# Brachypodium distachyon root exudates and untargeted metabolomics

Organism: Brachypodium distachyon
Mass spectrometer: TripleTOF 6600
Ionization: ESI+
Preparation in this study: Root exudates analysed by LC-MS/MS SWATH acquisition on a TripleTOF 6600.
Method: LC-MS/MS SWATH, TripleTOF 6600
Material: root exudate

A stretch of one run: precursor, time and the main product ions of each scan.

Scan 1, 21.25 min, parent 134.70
mz,intensity
58.9877,100
62.9898,92
82.9909,56
74.9768,38
50.9723,35
81.9899,24
72.9373,18
75.9797,14
84.9582,14
73.9742,13
85.9604,11
78.0123,11
101.9981,11
86.9558,9
102.9685,9
104.9658,8
64.9854,8
61.0095,8
91.0044,8
57.9344,7
55.9333,7
103.9967,6
86.9706,6
90.0051,6
116.9069,6
63.9912,5
102.9963,5
56.9643,5

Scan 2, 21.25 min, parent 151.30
mz,intensity
72.9368,100
57.9341,48
59.9295,24
62.9900,21
55.9335,18
102.9282,16
130.9498,15
87.9044,14
74.9342,12
71.9282,10
117.9149,10
135.0286,10
61.0109,9
103.9395,9
84.9577,8
120.9238,8
132.9408,7
116.9061,7
84.0436,6
61.9262,6
78.0118,6
108.0277,6
119.9172,6
139.9383,6
56.0493,6
102.9671,5
79.0220,5
62.0169,5

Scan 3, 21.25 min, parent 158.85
mz,intensity
79.0206,100
63.9971,51
119.9165,14
61.0099,13
100.0736,8
56.9646,7
57.9341,7
120.9239,7
58.0641,6
62.0180,5
62.9891,5
81.0154,4
135.9462,3
56.0488,3
59.9280,2
70.0645,2

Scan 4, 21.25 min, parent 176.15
mz,intensity
101.0020,100
118.0639,46
134.9534,37
79.0206,24
72.9359,10
130.0641,10
101.9952,9
101.9203,9
57.9334,8
132.9378,8
102.9291,8
70.0649,7
55.9335,7
56.9410,7
58.9863,6
101.9476,5
120.9251,5
121.9121,4
146.0927,4
132.0768,4
61.0095,4
135.9483,3
119.0694,3
63.9976,3
144.0787,3
117.0559,3
118.9207,3
119.9136,3

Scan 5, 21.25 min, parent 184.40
mz,intensity
174.0042,100
130.9509,24
118.9987,18
79.0207,17
102.9685,15
175.0050,13
108.0287,13
181.9527,9
84.9584,8
103.9398,7
56.0495,6
100.9886,5
176.0052,5
179.0020,5
100.0741,5
70.0634,5
63.9979,4
102.9120,4
145.9719,4
101.9940,3
144.9645,3
61.0100,3
91.0526,3
104.9458,3
57.9337,3
131.9500,2

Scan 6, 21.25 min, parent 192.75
mz,intensity
100.0748,100
114.0903,30
70.0648,23
189.9821,23
152.0352,13
176.0026,11
56.0494,10
174.0040,10
119.9169,9
79.0208,7
175.0069,7
108.0103,6
87.0670,6
118.9227,6
86.0594,5
72.9359,4
84.0795,4
56.9641,4
61.0099,4
134.0272,4
57.0571,3
100.9132,3
101.0780,3
146.9404,3
120.9255,3
72.0789,3
71.0705,2
130.9494,2

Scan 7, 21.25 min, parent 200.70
mz,intensity
197.0645,100
100.0748,77
198.0582,71
101.0780,58
135.9478,56
57.9348,46
120.9218,39
119.9156,27
79.0200,24
137.9427,20
70.0649,20
115.0918,19
163.9529,18
56.0487,17
122.9184,17
72.9367,16
114.0901,15
59.9288,15
121.9116,12
100.9881,12
105.9001,10
61.0105,9
165.9472,9
189.9798,9
71.0672,7
117.0215,7
149.9412,7
148.9308,7

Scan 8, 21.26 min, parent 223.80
mz,intensity
103.0048,100
146.9933,64
142.9893,39
127.9672,21
196.0591,16
105.0032,14
104.0053,11
79.0212,10
147.9955,9
100.0736,9
87.9832,7
148.9912,7
128.9442,6
126.9582,6
205.9540,6
130.9588,5
100.9878,5
174.0054,5
61.0093,5
93.0685,5
62.0183,5
220.0341,4
218.0331,4
221.0034,4
114.0895,4
174.9479,4
191.9383,3
152.0349,3

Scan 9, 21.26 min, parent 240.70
mz,intensity
58.0656,100
81.0695,26
123.1157,24
163.9842,20
148.9604,14
218.0302,8
196.0613,7
84.0805,7
140.1420,7
79.0535,4
95.0843,4
165.9816,4
67.0535,3
164.9857,3
59.0680,3
150.9584,3
57.0700,2
149.9610,2
85.9713,2
124.1185,2

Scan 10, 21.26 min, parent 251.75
mz,intensity
196.0612,100
218.0306,96
170.9143,83
234.0064,56
168.9143,54
172.9114,42
153.8922,39
174.0048,37
155.8899,28
119.9155,27
134.9426,27
220.0276,21
219.0308,21
100.0751,20
120.9230,13
121.9117,12
157.8875,10
174.9058,10
114.0889,10
197.0615,9
136.9347,8
189.9822,7
175.0053,6
176.0000,6
122.9186,5
152.0343,5
130.9533,5
104.9284,5

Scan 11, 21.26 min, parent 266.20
mz,intensity
196.0612,100
101.9488,46
133.9469,34
251.9792,31
179.9608,27
118.9236,26
249.9778,26
134.9397,23
100.0740,18
79.0205,16
117.0211,15
195.9455,13
196.9755,13
180.9793,12
136.9537,11
253.9749,11
181.9537,9
136.9343,8
191.9397,7
197.0663,7
114.0895,7
100.9132,7
151.9418,6
61.0098,6
115.9350,5
218.0312,5
70.0644,5
152.0361,5

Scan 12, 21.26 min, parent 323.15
mz,intensity
196.0620,100
163.9840,49
218.0310,44
234.0079,42
251.9796,33
179.9619,33
152.9426,30
249.9796,21
170.9155,19
296.0421,16
172.9105,14
253.9758,14
241.9975,13
154.9401,12
241.2013,11
148.9604,11
100.0748,10
165.9814,10
219.0322,10
101.9482,9
114.0895,8
164.9849,7
220.0283,7
197.0633,7
58.0650,6
198.0588,6
309.1992,5
150.9529,4
